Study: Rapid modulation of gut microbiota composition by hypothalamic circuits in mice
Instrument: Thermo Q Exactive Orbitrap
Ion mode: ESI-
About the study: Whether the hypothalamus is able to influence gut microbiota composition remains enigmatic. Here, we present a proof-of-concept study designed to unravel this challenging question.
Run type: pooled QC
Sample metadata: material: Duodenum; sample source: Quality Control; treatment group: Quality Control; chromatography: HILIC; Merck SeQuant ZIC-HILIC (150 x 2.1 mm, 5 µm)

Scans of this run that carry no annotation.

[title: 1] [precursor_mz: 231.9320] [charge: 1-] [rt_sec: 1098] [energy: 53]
M/Z	abundance
115.9223	38.9
99.9269	100.0
90.0662	34.3
61.9884	89.0
END

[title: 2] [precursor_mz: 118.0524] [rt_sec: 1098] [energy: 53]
M/Z	abundance
100.9301	50.4
74.0252	100.0
72.0094	82.3
65.0522	41.5
END

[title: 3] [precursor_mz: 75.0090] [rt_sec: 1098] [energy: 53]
M/Z	abundance
75.0090	100.0
70.8588	12.2
67.2250	12.8
57.4466	13.3
56.8005	14.7
51.6605	12.8
END

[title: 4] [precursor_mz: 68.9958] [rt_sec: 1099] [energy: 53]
M/Z	abundance
56.9812	80.4
50.0390	100.0
END

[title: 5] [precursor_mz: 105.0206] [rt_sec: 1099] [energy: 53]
M/Z	abundance
91.9910	20.6
85.5949	13.5
81.6979	11.4
78.6495	16.5
71.3252	12.2
61.0958	12.1
59.0138	100.0
56.7740	11.5
END

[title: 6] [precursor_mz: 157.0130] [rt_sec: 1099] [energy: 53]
M/Z	abundance
91.9926	100.0
91.9873	38.5
89.0253	65.2
81.9815	30.1
END

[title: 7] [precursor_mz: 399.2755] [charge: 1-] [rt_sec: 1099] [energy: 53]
M/Z	abundance
338.1983	29.9
326.7622	30.3
299.7081	30.4
240.9519	27.0
197.0693	32.4
190.1835	33.4
162.1824	29.8
100.0428	29.0
93.9868	30.3
91.9956	28.4
91.9904	100.0
86.9074	25.3
62.9501	30.0
61.0468	22.0
END

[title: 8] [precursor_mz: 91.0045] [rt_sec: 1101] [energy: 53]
M/Z	abundance
83.4685	100.0
68.0862	96.0
67.7272	97.0
67.4610	88.1
END

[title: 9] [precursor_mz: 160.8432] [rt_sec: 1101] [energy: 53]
M/Z	abundance
160.8436	100.0
152.5957	5.6
121.2289	5.7
91.9906	10.1
END

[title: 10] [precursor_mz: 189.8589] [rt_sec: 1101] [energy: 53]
M/Z	abundance
161.8770	41.6
143.8665	58.1
82.8790	3.1
75.8830	4.3
61.9884	100.0
END

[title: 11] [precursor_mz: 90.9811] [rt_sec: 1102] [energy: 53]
M/Z	abundance
88.9280	92.0
76.8272	84.5
64.8306	99.5
61.5350	100.0
56.1436	68.2
54.4392	77.8
53.4851	78.1
END

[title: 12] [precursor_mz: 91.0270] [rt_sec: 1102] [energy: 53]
M/Z	abundance
61.7418	92.4
52.5763	100.0
END

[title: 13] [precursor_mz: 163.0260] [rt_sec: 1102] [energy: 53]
M/Z	abundance
143.0521	31.8
142.5373	33.0
61.9884	100.0
59.6792	31.4
58.8163	35.4
53.7716	26.8
51.1705	26.4
END

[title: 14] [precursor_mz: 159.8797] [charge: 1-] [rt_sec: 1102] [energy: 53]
M/Z	abundance
141.8687	56.2
65.4462	22.2
61.9883	100.0
60.3700	24.3
60.3367	21.4
50.4167	22.4
END

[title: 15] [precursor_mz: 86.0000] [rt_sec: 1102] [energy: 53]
M/Z	abundance
86.0003	100.0
63.9908	34.3
61.6344	38.4
59.7647	34.7
54.7249	36.2
50.4834	32.0
END

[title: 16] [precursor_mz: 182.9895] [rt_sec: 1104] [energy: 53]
M/Z	abundance
112.9871	23.1
68.9959	100.0
END

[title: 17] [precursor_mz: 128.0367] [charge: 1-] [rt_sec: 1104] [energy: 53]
M/Z	abundance
128.0369	100.0
96.8616	5.4
91.9900	6.4
72.0237	6.2
END

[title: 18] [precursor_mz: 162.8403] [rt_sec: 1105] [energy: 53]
M/Z	abundance
162.8403	100.0
105.9627	7.4
91.9916	11.2
61.9884	16.5
END

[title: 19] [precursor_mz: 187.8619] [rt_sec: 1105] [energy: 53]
M/Z	abundance
187.8622	4.7
183.9167	2.5
159.8801	45.5
141.8695	59.4
79.0446	2.2
63.9904	2.1
61.9884	100.0
END

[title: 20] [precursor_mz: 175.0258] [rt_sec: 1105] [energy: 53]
M/Z	abundance
165.8619	79.6
142.5978	62.7
118.9677	69.4
92.5879	72.4
91.9920	100.0
87.5430	68.7
70.1674	53.2
55.6159	58.5
54.3844	53.5
51.1587	48.6
END

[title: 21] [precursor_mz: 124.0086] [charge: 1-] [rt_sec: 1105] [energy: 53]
M/Z	abundance
105.6048	100.0
55.7678	83.7
50.2903	76.3
END

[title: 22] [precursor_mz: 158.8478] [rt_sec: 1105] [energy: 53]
M/Z	abundance
91.9904	100.0
91.7910	87.9
59.0578	70.0
54.4803	74.1
50.6437	60.0
END

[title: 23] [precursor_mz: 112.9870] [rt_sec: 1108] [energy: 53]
M/Z	abundance
112.9872	4.0
91.9905	4.1
68.9959	100.0
END

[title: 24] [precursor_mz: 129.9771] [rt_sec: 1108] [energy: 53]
M/Z	abundance
105.8600	4.8
103.9310	4.7
91.9891	6.8
61.9884	100.0
END

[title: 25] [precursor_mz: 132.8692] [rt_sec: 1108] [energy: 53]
M/Z	abundance
132.8696	100.0
115.0050	47.8
91.9910	29.2
71.0140	29.8
68.9960	68.3
65.9438	15.1
62.9707	15.4
61.9772	14.5
END

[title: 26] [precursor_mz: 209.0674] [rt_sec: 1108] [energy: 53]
M/Z	abundance
201.0838	65.0
195.1124	63.7
165.9801	70.7
91.9906	100.0
END

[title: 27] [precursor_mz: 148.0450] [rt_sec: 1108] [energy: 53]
M/Z	abundance
144.4711	93.4
137.8708	81.6
121.7038	82.2
115.3974	100.0
86.4686	84.0
65.7470	78.3
63.8670	80.6
56.0298	79.6
54.5332	91.7
50.9100	72.4
END

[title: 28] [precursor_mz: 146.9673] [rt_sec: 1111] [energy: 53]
M/Z	abundance
61.9884	100.0
END

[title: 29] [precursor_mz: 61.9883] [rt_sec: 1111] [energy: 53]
M/Z	abundance
61.9884	100.0
END

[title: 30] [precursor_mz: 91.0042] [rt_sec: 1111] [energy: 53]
M/Z	abundance
78.0242	99.2
75.0701	100.0
74.6620	95.4
74.1747	91.9
61.7520	81.8
56.1505	91.3
55.4130	90.8
52.8474	86.6
END

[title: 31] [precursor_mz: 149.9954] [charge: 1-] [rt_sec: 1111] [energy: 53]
M/Z	abundance
139.4621	97.5
138.6730	85.1
91.9909	100.0
64.7307	83.8
END

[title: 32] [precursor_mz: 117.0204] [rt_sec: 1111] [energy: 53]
M/Z	abundance
117.0208	29.2
93.0754	12.0
91.9899	21.2
73.0296	100.0
64.0640	12.4
END

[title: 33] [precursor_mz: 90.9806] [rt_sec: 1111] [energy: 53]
M/Z	abundance
71.3921	91.9
54.4021	100.0
53.7451	86.3
END

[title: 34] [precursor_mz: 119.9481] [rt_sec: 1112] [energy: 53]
M/Z	abundance
71.5073	9.6
70.8356	9.1
61.9883	100.0
60.3014	8.7
58.9350	7.9
END

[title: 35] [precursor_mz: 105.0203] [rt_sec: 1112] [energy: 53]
M/Z	abundance
105.0209	16.7
78.1035	10.6
73.0157	10.6
59.0138	100.0
END

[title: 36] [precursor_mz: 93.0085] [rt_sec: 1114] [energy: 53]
M/Z	abundance
89.3215	100.0
74.4018	94.9
END

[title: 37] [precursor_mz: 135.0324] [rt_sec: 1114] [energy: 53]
M/Z	abundance
135.0327	62.8
92.0262	100.0
89.0251	23.2
84.9549	4.2
66.0099	18.4
65.0146	40.3
END

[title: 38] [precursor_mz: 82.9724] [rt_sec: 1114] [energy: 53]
M/Z	abundance
71.0487	78.0
65.9520	100.0
END

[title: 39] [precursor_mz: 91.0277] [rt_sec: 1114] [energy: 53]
M/Z	abundance
83.7602	96.9
78.8146	100.0
69.6706	99.3
69.3758	94.3
50.5293	72.3
END

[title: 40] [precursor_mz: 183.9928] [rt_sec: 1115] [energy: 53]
M/Z	abundance
113.9909	15.9
91.9908	17.8
70.9574	9.8
69.9994	31.9
68.9959	100.0
END
